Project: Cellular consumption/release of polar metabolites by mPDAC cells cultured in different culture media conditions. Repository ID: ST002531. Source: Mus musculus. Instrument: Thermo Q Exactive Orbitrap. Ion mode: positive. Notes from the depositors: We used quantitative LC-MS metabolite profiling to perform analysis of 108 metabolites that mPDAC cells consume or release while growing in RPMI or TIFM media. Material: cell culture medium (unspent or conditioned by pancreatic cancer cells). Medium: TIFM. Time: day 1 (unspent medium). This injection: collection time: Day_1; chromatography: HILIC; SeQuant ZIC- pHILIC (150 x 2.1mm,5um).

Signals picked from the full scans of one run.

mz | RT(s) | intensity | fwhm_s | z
315.159 | 647 | 2.5e5 | 19 | -
237.997 | 647 | 2.2e5 | 15 | -
250.887 | 647 | 1.9e5 | 20 | -
224.294 | 647 | 1.9e5 | 7 | -
320.608 | 647 | 1.7e5 | 9 | -
206.246 | 647 | 1.6e5 | 7 | -
104.079 | 648 | 8.8e5 | 8 | -
321.151 | 648 | 6.4e5 | 11 | -
285.169 | 648 | 5.6e5 | 8 | -
423.080 | 648 | 4.5e5 | 9 | -
104.090 | 648 | 3.5e5 | 24 | -
298.053 | 648 | 3.4e5 | 19 | -
290.021 | 648 | 3.3e5 | 6 | -
342.070 | 648 | 3.3e5 | 12 | -
178.092 | 648 | 2.6e5 | 14 | -
216.015 | 648 | 2.6e5 | 15 | -
213.090 | 648 | 2.5e5 | 11 | -
76.076 | 648 | 2.2e5 | 86 | -
317.167 | 648 | 1.8e5 | 8 | -
81.207 | 648 | 1.4e5 | 6 | -
638.337 | 648 | 1.4e5 | 23 | -
73.610 | 648 | 1.3e5 | 17 | -
86.420 | 648 | 1.3e5 | 25 | -
586.852 | 648 | 1.3e5 | 14 | -
85.210 | 648 | 1.2e5 | 18 | -
213.041 | 648 | 1.2e5 | 7 | -
74.242 | 648 | 1.0e5 | 13 | -
109.124 | 649 | 8.0e5 | 17 | -
234.078 | 649 | 7.4e5 | 27 | -
286.153 | 649 | 6.1e5 | 23 | -
553.869 | 649 | 3.4e5 | 7 | -
523.458 | 649 | 2.6e5 | 11 | -
294.444 | 649 | 2.2e5 | 27 | -
313.200 | 649 | 2.1e5 | 14 | -
341.049 | 649 | 1.9e5 | 13 | -
211.765 | 649 | 1.9e5 | 15 | -
301.950 | 649 | 1.8e5 | 23 | -
98.828 | 649 | 1.8e5 | 12 | -
204.087 | 649 | 1.3e5 | 9 | -
85.190 | 649 | 1.3e5 | 13 | -
179.950 | 649 | 1.3e5 | 29 | -
74.219 | 649 | 1.2e5 | 13 | -
234.026 | 651 | 8.9e5 | 14 | -
325.044 | 651 | 7.0e5 | 12 | -
424.057 | 651 | 4.5e5 | 7 | -
625.116 | 651 | 3.2e5 | 11 | -
608.090 | 651 | 2.9e5 | 13 | -
411.562 | 651 | 1.7e5 | 15 | -
464.270 | 651 | 1.7e5 | 13 | -
506.435 | 651 | 1.6e5 | 25 | -
287.219 | 651 | 1.5e5 | 33 | -
94.785 | 651 | 1.5e5 | 13 | -
85.261 | 651 | 1.4e5 | 12 | -
625.145 | 651 | 1.3e5 | 13 | -
79.115 | 651 | 1.3e5 | 20 | -
112.157 | 652 | 4.0e5 | 20 | -
184.731 | 652 | 1.7e5 | 19 | -
159.523 | 653 | 4.9e5 | 12 | -
86.060 | 653 | 4.6e5 | 29 | -
638.096 | 653 | 3.5e5 | 19 | -
260.062 | 653 | 2.6e5 | 18 | -
688.075 | 653 | 1.5e5 | 12 | -
85.194 | 653 | 1.1e5 | 6 | -
104.092 | 654 | 8.5e5 | 19 | -
212.087 | 654 | 4.6e5 | 11 | -
523.467 | 654 | 2.5e5 | 11 | -
250.891 | 654 | 1.6e5 | 17 | -
85.201 | 654 | 1.2e5 | 20 | -
104.120 | 655 | 9.7e5 | 11 | -
662.498 | 655 | 2.2e5 | 20 | -
395.818 | 655 | 1.1e5 | 12 | -
464.170 | 657 | 1.5e5 | 8 | -
159.528 | 657 | 1.5e5 | 8 | -
149.337 | 657 | 1.1e5 | 12 | -
85.197 | 657 | 1.0e5 | 12 | -
100.112 | 658 | 1.0e6 | 31 | -
159.525 | 658 | 4.5e5 | 17 | -
159.582 | 658 | 2.3e5 | 17 | -
209.178 | 658 | 2.0e5 | 12 | -
384.580 | 658 | 1.3e5 | 13 | -
310.152 | 659 | 5.1e5 | 10 | -
267.117 | 659 | 3.0e5 | 5 | -
332.134 | 659 | 1.5e5 | 8 | -
668.102 | 659 | 1.5e5 | 10 | -
104.113 | 660 | 8.2e5 | 7 | -
263.014 | 660 | 4.4e5 | 10 | -
176.067 | 660 | 2.5e5 | 8 | -
151.097 | 660 | 1.1e5 | 19 | -
92.071 | 660 | 9.6e4 | 10 | -
105.042 | 661 | 9.0e5 | 18 | -
146.044 | 661 | 1.5e5 | 13 | -
164.092 | 661 | 1.4e5 | 10 | -
163.108 | 661 | 1.1e5 | 38 | -
136.105 | 661 | 1.1e5 | 11 | -
89.217 | 661 | 7.8e4 | 12 | -
195.155 | 661 | 7.1e4 | 8 | -
104.121 | 662 | 4.0e5 | 6 | -
271.028 | 662 | 3.3e5 | 8 | -
261.122 | 662 | 3.1e5 | 24 | -
377.146 | 662 | 2.1e5 | 15 | -
